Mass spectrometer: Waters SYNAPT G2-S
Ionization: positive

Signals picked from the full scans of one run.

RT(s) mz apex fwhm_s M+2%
678 772.0978 4.6e3 34 -
678 781.8962 4.3e3 34 -
678 734.6649 4.2e3 29 -
678 770.3108 4.1e3 29 -
678 793.9034 4.0e3 29 -
678 727.1368 4.0e3 38 -
678 676.4348 4.0e3 62 -
678 772.8907 3.9e3 46 -
678 725.2972 3.8e3 29 -
678 742.0844 3.6e3 25 -
678 705.2514 3.5e3 21 -
678 734.0730 3.5e3 29 -
678 694.2712 3.5e3 24 -
678 742.2958 3.2e3 38 -
678 726.6547 3.2e3 21 -
681 687.4372 6.0e3 24 -
681 710.4536 6.0e3 84 -
681 709.4630 6.0e3 113 -
681 704.4509 5.8e3 62 -
681 686.4362 5.6e3 62 -
681 849.5446 4.9e3 34 -
681 672.4281 4.7e3 29 -
681 842.5453 4.5e3 46 -
681 734.9722 4.5e3 21 -
681 752.6774 4.4e3 46 -
681 678.4382 4.3e3 111 -
681 733.2824 4.3e3 33 -
681 713.2817 4.3e3 50 -
681 784.8956 3.9e3 29 -
681 742.4902 3.9e3 29 -
681 742.8779 3.7e3 21 -
681 723.4785 3.5e3 38 -
681 750.8926 3.3e3 24 -
681 780.7094 3.0e3 33 -
685 789.4976 5.4e3 38 -
685 702.4550 5.0e3 125 -
685 838.5487 4.9e3 34 -
685 753.3025 4.6e3 41 -
685 754.6876 4.5e3 25 -
685 763.0979 4.4e3 29 -
685 770.9098 4.1e3 34 -
685 775.1001 3.7e3 33 -
685 800.5286 3.4e3 36 -
685 708.9459 2.9e3 58 -
690 689.4428 5.8e3 38 -
690 745.8828 5.0e3 33 -
690 792.5192 4.3e3 41 -
690 743.9809 3.8e3 58 -
690 830.5414 3.6e3 41 -
690 766.6924 3.6e3 38 -
690 761.9889 3.2e3 79 -
690 747.9738 3.1e3 33 -
690 796.7007 3.0e3 22 -
690 726.0625 2.8e3 17 -
690 723.9576 2.8e3 58 -
693 679.4267 6.0e3 53 -
693 813.5281 5.9e3 58 -
693 755.4932 5.8e3 46 -
693 690.4432 5.6e3 46 -
693 758.4921 5.2e3 50 -
693 722.4569 5.1e3 38 -
693 730.4674 5.1e3 83 -
693 832.5390 4.8e3 34 -
693 744.9824 4.7e3 29 -
693 728.6663 4.6e3 41 -
693 745.6806 4.2e3 33 -
693 784.6966 3.9e3 38 -
693 732.2980 3.8e3 33 -
693 733.4832 3.7e3 29 -
693 650.4093 3.6e3 17 -
693 723.2902 3.6e3 33 -
693 732.8854 3.4e3 29 -
693 740.2742 3.2e3 46 -
693 697.9493 3.0e3 29 -
698 773.5067 5.8e3 87 -
698 774.4929 5.4e3 38 -
698 830.5274 5.4e3 87 -
698 753.4941 5.3e3 41 -
698 727.4780 5.3e3 41 -
698 748.4678 5.1e3 62 -
698 745.2909 4.8e3 29 -
698 748.6728 4.1e3 29 -
698 662.4140 3.3e3 24 -
698 753.8923 3.2e3 38 -
702 691.4382 6.2e3 46 -
702 783.5004 5.6e3 75 -
702 762.4985 5.2e3 104 -
702 815.5205 5.1e3 29 -
702 687.4489 5.1e3 58 -
702 846.5442 4.6e3 87 -
702 749.6702 4.4e3 17 -
702 758.6769 4.3e3 34 -
702 799.6994 3.9e3 29 -
702 718.4729 3.7e3 38 -
702 823.5375 3.7e3 91 -
702 804.5035 3.5e3 58 -
702 776.9100 3.5e3 38 -
702 827.5204 3.3e3 46 -
702 803.3292 3.3e3 41 -
702 714.9638 3.2e3 45 -
702 735.4883 2.9e3 45 -
702 711.6465 2.5e3 41 -
707 781.4909 6.0e3 70 -
707 776.4892 5.7e3 46 -
707 745.4942 5.5e3 38 -
707 778.0961 5.3e3 33 -
707 760.4773 5.2e3 51 -
707 680.4406 5.0e3 53 -
707 706.4679 4.8e3 62 -
707 761.4748 4.7e3 104 -
707 806.5219 4.3e3 50 -
707 804.5314 4.3e3 38 -
707 813.5143 4.1e3 62 -
707 819.5222 4.1e3 87 -
707 735.8886 4.0e3 29 -
707 738.9764 3.9e3 75 -
707 770.6736 3.9e3 29 -
707 777.5082 3.6e3 58 -
707 732.8038 3.5e3 24 -
707 767.2853 3.4e3 29 -
707 704.6270 3.4e3 54 -
707 721.9672 3.3e3 50 -
707 756.8966 3.1e3 34 -
707 730.1286 3.1e3 38 -
707 789.0013 2.7e3 17 -
707 705.6143 2.7e3 33 -
707 785.6778 2.6e3 25 -
707 763.9958 2.5e3 34 -
710 811.5038 5.5e3 70 -
710 749.3119 4.4e3 24 -
710 694.4326 4.3e3 54 -
710 803.5085 4.1e3 62 -
710 801.5033 3.9e3 21 -
710 708.2849 3.7e3 38 -
710 739.1427 3.5e3 46 -
710 799.4910 3.4e3 41 -
710 746.3124 3.1e3 38 -
710 711.4716 2.9e3 70 -
714 714.4571 5.6e3 46 -
714 786.5121 5.0e3 83 -
714 733.4596 4.8e3 41 -
714 676.4271 4.3e3 54 -
714 729.9705 4.1e3 84 -
714 774.3162 4.0e3 21 -
714 808.5034 3.6e3 34 -
714 660.4182 3.5e3 33 -
714 697.6196 3.4e3 33 -
714 764.3182 3.3e3 24 -
714 726.4511 3.2e3 53 -
714 756.9777 2.8e3 46 -
714 773.3331 2.8e3 29 -
719 731.4752 5.7e3 45 -
719 750.4815 5.1e3 24 -
719 796.5195 5.1e3 70 -
719 778.4977 4.6e3 53 -
719 702.4414 4.4e3 58 -
719 834.5430 3.5e3 25 -
719 740.0771 3.4e3 25 -
719 835.5385 3.3e3 71 -
719 728.2796 3.3e3 33 -
719 670.4243 3.2e3 42 -
719 747.6876 3.0e3 29 -
719 652.4186 2.6e3 24 -
719 748.6853 2.5e3 17 -
719 769.6900 2.5e3 34 -
722 789.5069 5.9e3 79 -
722 826.5376 3.9e3 50 -
722 682.4225 3.8e3 29 -
722 815.5325 3.6e3 21 -
722 699.9510 3.6e3 46 -
722 699.4363 3.2e3 24 -
722 739.9693 3.1e3 33 -
722 689.4526 2.9e3 33 -
722 736.6830 2.8e3 38 -
722 721.4465 2.7e3 34 -
722 744.4976 2.6e3 24 -
727 747.4889 5.4e3 58 -
727 724.4730 4.5e3 33 -
727 713.4470 4.1e3 79 -
727 785.5217 4.1e3 50 -
727 718.1217 4.1e3 70 -
727 756.4836 3.6e3 41 -
727 677.4432 3.4e3 37 -
727 754.4693 3.2e3 29 -
727 776.7141 3.1e3 24 -
727 668.4306 2.9e3 25 -
727 748.2892 2.9e3 37 -
731 793.5014 4.2e3 21 -
731 738.6906 3.7e3 50 -
731 672.4323 3.6e3 29 -
731 710.4670 3.5e3 25 -
731 742.6792 3.2e3 24 -
731 764.6737 2.9e3 34 -
731 735.1338 2.9e3 24 -
731 768.1077 2.8e3 24 -
736 790.5081 5.7e3 46 -
736 781.4982 5.4e3 54 -
736 765.4914 4.7e3 54 -
736 782.5157 4.3e3 70 -
736 817.5289 4.2e3 46 -
